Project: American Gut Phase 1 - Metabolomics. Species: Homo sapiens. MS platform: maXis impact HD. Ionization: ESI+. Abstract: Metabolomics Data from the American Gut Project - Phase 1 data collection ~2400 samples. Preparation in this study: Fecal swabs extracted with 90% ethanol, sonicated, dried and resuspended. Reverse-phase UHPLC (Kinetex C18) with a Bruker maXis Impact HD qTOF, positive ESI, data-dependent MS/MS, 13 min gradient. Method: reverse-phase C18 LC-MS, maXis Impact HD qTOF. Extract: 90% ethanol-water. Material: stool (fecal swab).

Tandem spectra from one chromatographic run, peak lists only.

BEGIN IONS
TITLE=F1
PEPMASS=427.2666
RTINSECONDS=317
211.2082 6
216.0657 7
229.2152 4
254.2483 18
285.2421 100
286.2458 24
365.2125 8
408.2517 11
409.2485 7
427.2664 11
END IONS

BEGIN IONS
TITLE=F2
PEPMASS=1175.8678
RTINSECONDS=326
339.2646 7
355.2602 3
357.2795 100
358.2832 27
373.2715 6
375.2878 14
783.5773 8
784.5831 7
785.5936 37
786.5964 19
END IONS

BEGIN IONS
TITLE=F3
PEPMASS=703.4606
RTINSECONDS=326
225.1639 14
312.1618 10
337.2502 21
355.2662 66
356.2641 10
357.2786 100
358.2806 13
373.2741 62
374.2738 18
375.2855 11
END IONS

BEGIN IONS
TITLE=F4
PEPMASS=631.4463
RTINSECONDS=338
89.0603 5
133.0862 6
199.1700 100
200.1734 12
463.2500 2
613.4167 13
614.4196 2
631.4457 12
END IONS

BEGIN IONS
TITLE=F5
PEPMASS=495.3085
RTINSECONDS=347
81.0716 5
97.1023 4
98.9843 12
155.0112 51
173.0219 27
184.0735 100
185.0753 6
229.0458 36
247.0586 6
495.3119 21
END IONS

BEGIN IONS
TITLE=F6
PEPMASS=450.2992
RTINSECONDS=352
85.0996 10
177.1085 11
278.2851 71
279.2907 12
296.3014 24
313.2732 33
341.2876 13
373.2074 18
432.2830 9
450.3019 100
END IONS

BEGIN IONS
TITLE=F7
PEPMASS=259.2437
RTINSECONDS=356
85.1031 4
86.1047 2
212.2411 8
213.2414 8
223.0584 3
230.2477 100
231.2538 23
240.2318 53
240.2736 6
241.2353 8
END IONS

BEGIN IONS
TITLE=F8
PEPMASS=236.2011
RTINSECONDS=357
81.0363 5
86.0977 21
95.0579 9
148.1154 5
151.1161 7
177.1275 7
179.1036 5
208.2284 8
217.0420 5
236.2026 100
END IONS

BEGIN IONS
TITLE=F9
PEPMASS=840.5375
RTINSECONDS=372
89.0601 2
133.0858 2
227.2001 3
228.2049 2
639.3533 3
836.5828 2
837.5041 8
838.0031 6
838.5091 3
840.5381 100
END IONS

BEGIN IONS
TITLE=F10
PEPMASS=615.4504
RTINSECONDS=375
89.0602 5
133.0860 6
177.1121 2
227.2010 100
228.2043 16
419.2248 2
597.4198 10
598.4235 4
615.4507 11
END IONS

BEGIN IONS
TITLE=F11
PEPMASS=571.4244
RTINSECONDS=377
89.0601 4
133.0862 4
177.1127 2
227.2012 100
228.2048 16
553.3951 14
554.3994 4
571.4244 7
END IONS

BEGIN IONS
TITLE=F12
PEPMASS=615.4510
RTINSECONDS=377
89.0603 4
133.0865 4
177.1121 2
227.2013 100
228.2043 16
553.3947 3
597.4222 10
598.4254 4
615.4505 10
END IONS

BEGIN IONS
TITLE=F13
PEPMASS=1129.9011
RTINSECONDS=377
195.1383 5
249.1861 5
263.2006 4
323.2748 5
341.2842 12
359.2947 100
360.2982 26
735.5942 6
753.6035 28
754.6066 15
END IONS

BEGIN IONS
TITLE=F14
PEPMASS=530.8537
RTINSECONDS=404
89.0614 12
133.0868 18
166.0880 5
177.1106 5
255.2332 92
256.2370 17
457.2795 19
522.3366 6
522.8445 6
529.2993 100
END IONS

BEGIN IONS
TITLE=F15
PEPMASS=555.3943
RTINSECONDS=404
89.0599 5
133.0861 4
227.2012 100
228.2042 17
255.2332 17
256.2365 3
369.3408 2
509.3727 2
553.3301 4
555.3906 8
END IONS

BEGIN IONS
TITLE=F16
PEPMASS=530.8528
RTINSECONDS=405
89.0583 7
133.0869 10
188.1045 4
255.2329 100
256.2350 10
457.2748 7
458.2805 5
522.3396 7
529.2997 76
530.8532 7
END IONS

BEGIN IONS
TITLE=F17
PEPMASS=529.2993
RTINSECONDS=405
89.0608 9
210.1161 5
221.1411 5
255.2328 100
256.2352 18
457.2814 12
458.2817 9
522.3441 6
527.3279 6
529.2956 96
END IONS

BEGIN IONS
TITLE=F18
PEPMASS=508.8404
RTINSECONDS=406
89.0603 11
133.0856 4
177.1108 4
227.2006 100
228.2057 14
255.2328 55
256.2335 8
500.3286 2
507.2914 6
END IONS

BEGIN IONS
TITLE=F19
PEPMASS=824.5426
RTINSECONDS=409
255.2325 4
256.2352 2
595.3298 2
820.5916 2
821.5875 1
824.5424 100
END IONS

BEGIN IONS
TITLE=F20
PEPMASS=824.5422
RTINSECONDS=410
255.2326 3
256.2355 3
257.2372 1
595.3304 2
820.5882 3
824.5429 100
END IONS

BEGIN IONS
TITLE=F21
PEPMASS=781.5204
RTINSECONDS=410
779.5132 100
781.5201 11
END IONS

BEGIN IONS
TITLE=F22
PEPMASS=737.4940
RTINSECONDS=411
735.4878 100
737.4941 10
END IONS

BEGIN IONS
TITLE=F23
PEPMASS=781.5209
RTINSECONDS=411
779.5140 100
781.5204 11
END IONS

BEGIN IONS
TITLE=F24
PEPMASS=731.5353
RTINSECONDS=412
89.0598 5
133.0862 7
177.1115 2
255.2324 100
256.2355 17
713.5060 10
714.5074 4
731.5349 30
END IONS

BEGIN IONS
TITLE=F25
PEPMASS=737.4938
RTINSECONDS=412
735.4874 100
737.4933 11
END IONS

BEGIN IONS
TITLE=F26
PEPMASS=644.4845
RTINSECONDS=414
89.0602 4
133.0859 5
255.2324 100
256.2356 18
625.4521 11
626.4559 4
642.4802 37
644.4845 3
END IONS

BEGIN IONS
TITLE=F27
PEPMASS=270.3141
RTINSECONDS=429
81.0697 7
111.0945 5
111.1165 9
125.0974 6
156.1365 5
201.1626 7
268.2665 5
270.3154 100
END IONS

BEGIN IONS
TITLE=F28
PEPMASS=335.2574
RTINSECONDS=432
95.0520 25
109.0664 22
133.1059 21
139.0789 22
227.2116 25
238.0901 35
266.2827 22
268.2995 36
279.1958 64
335.2565 100
END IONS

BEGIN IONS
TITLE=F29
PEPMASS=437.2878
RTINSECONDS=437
98.9844 19
129.1019 6
133.0894 6
319.2827 7
377.2748 23
378.2693 9
379.2765 7
435.3086 13
435.3501 9
437.2880 100
END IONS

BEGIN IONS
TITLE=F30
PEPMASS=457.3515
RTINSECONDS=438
95.0872 2
109.1008 2
177.1670 1
203.1100 1
205.1184 2
283.2597 2
307.2613 27
308.2702 6
454.4051 2
457.3498 100
END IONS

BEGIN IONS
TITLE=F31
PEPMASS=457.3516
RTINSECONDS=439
89.0603 2
91.0772 2
149.0979 2
209.1548 2
307.2628 24
308.2681 7
352.3098 1
357.2872 2
441.3380 3
457.3504 100
END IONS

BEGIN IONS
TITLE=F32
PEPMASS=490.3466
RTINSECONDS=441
85.1010 3
89.0596 8
133.0856 10
177.1116 3
239.2373 5
255.2351 4
283.2641 100
284.2666 17
373.2115 2
488.2979 6
END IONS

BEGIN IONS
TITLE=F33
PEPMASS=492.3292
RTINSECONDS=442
85.1009 4
89.0600 7
95.0875 3
133.0847 5
221.1396 3
239.2389 6
255.2343 6
283.2630 100
284.2675 22
285.2707 3
END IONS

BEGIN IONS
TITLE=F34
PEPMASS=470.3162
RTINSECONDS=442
89.0581 6
95.0861 6
109.1013 4
133.0856 6
188.1059 5
239.2382 9
283.2636 100
284.2674 27
285.2703 8
470.3136 14
END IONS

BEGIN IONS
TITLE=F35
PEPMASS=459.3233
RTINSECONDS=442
87.0427 3
89.0606 27
102.0667 3
124.0794 2
133.0872 23
177.1134 6
239.2354 4
283.2642 100
284.2652 22
457.3468 3
END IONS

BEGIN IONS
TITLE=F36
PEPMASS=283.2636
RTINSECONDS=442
98.1040 8
109.1005 14
121.1014 11
134.0856 7
149.8686 10
180.1526 8
221.1121 7
252.1275 7
281.2522 7
283.2615 100
END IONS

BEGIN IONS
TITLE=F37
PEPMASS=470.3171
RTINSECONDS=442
85.1007 3
89.0609 6
109.1023 5
133.0867 4
144.0770 4
166.0906 5
239.2366 6
283.2630 100
284.2657 13
470.3188 10
END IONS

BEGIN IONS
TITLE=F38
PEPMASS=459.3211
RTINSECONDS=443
89.0586 18
102.0689 5
109.1017 4
133.0862 22
177.1109 21
221.1440 5
239.2365 5
283.2635 100
284.2680 17
285.2721 3
END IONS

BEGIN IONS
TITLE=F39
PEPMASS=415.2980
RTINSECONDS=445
83.0849 8
89.0600 33
95.0865 7
109.1037 10
133.0845 39
177.1128 9
221.1361 9
283.2624 100
284.2658 20
355.2852 6
END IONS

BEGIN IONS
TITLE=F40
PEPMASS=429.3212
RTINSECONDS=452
109.1020 7
165.0903 11
166.0963 7
167.0720 7
283.2651 100
284.2707 20
309.2798 6
411.3244 6
427.3579 9
429.3174 67
END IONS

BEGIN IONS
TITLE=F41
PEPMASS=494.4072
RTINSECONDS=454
117.0930 3
283.1872 2
283.2626 100
284.2675 20
285.2694 2
342.2697 2
477.3730 10
478.3824 5
494.4063 5
END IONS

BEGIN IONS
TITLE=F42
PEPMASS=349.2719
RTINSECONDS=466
93.0648 6
109.1000 7
123.0780 6
135.1124 6
142.1149 7
151.1188 6
179.1415 15
305.2135 6
347.2763 6
349.2691 100
END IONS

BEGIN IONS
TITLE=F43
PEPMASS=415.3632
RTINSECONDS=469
151.0758 100
152.0780 9
153.0854 4
165.0901 4
177.0911 7
191.1068 23
192.1095 4
205.1202 4
309.2786 11
413.3395 5
END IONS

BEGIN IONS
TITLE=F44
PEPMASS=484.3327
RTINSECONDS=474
89.0588 6
99.1178 3
188.1053 4
232.1281 4
311.2947 100
312.2963 20
313.3034 3
351.2045 3
377.2115 5
482.2619 3
END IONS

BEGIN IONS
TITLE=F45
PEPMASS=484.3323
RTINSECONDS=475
89.0605 8
123.1185 3
133.0870 5
144.0776 4
166.0897 7
177.1100 3
188.1049 3
267.2675 6
311.2949 100
312.2981 27
END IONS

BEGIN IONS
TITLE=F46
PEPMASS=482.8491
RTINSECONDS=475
85.1010 4
89.0633 6
133.0869 6
267.2684 6
311.2945 100
312.2981 21
313.2998 4
463.4005 5
480.3003 6
481.3391 4
END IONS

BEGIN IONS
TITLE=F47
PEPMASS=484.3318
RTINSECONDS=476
81.0696 5
89.0597 7
166.0895 6
173.1557 4
177.1150 4
188.1046 5
267.2704 6
311.2951 100
312.2998 18
351.2042 4
END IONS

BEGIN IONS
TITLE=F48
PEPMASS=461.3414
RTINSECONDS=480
89.0567 8
115.0755 7
126.0214 5
223.0615 5
265.1579 7
283.2633 100
284.2710 29
311.2912 24
317.2558 6
409.7354 8
END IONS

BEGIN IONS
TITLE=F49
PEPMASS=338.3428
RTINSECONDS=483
108.0887 7
156.1400 6
158.1558 9
261.0930 8
265.2573 6
268.3012 31
281.2885 7
298.3057 7
336.3045 22
338.3401 100
END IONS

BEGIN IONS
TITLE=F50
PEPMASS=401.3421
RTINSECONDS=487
119.0645 7
131.0891 7
163.1503 9
227.0766 7
283.2614 7
311.2981 7
312.2718 8
383.3409 9
399.2684 9
401.3422 100
END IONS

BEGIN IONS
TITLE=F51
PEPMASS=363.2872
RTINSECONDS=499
79.0553 79
109.1056 79
121.1035 76
123.1180 87
126.0659 97
203.1437 82
306.2821 76
317.2471 92
361.1303 100
361.3183 82
END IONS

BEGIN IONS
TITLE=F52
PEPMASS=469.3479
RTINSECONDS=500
97.1047 18
166.0913 8
252.2693 8
291.3107 11
296.2044 8
347.3238 9
466.5350 62
467.3063 10
467.5381 83
469.3513 100
END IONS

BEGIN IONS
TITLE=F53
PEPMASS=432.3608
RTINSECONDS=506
98.9854 22
151.0756 16
152.0828 20
164.0817 30
189.0891 10
191.1074 100
192.1096 15
203.1090 8
414.3450 8
432.3601 76
END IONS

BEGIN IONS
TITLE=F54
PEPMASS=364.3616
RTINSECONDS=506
97.1039 64
103.0385 64
131.0880 57
139.0748 79
141.1077 64
190.1696 60
232.1180 60
294.3085 60
347.3528 71
362.3152 100
END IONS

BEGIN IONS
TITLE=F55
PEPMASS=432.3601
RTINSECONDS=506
98.9839 7
151.0750 7
152.0833 11
164.0832 35
165.0876 6
189.0929 15
191.1070 100
192.1095 15
203.1079 5
432.3589 88
END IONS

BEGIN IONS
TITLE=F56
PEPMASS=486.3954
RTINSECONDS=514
120.0800 50
166.0884 100
263.0809 25
313.2765 18
319.1452 50
339.3216 25
375.2102 83
431.2690 65
432.2675 13
483.3554 23
END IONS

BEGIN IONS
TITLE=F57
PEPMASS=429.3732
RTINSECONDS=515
81.0713 9
97.1055 6
185.1337 8
311.2968 17
393.6506 7
426.3750 6
427.2642 6
427.3007 14
427.3655 16
429.3708 100
END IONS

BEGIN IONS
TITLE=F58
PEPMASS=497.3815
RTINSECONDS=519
83.0844 5
87.0435 5
97.0977 3
149.1011 3
193.0867 3
256.1906 3
298.1770 3
494.5672 76
495.5703 42
497.3831 100
END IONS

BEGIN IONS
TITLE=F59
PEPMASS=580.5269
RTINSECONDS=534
95.0880 26
227.1983 18
264.2697 100
265.2757 19
282.2750 18
283.2627 32
562.5228 47
563.5183 22
564.5267 17
578.4780 20
END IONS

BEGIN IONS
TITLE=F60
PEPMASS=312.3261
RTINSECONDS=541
81.0698 8
97.0969 6
111.1191 11
137.1319 5
178.1671 4
265.0546 5
271.2810 7
310.3156 7
310.3509 4
312.3289 100
END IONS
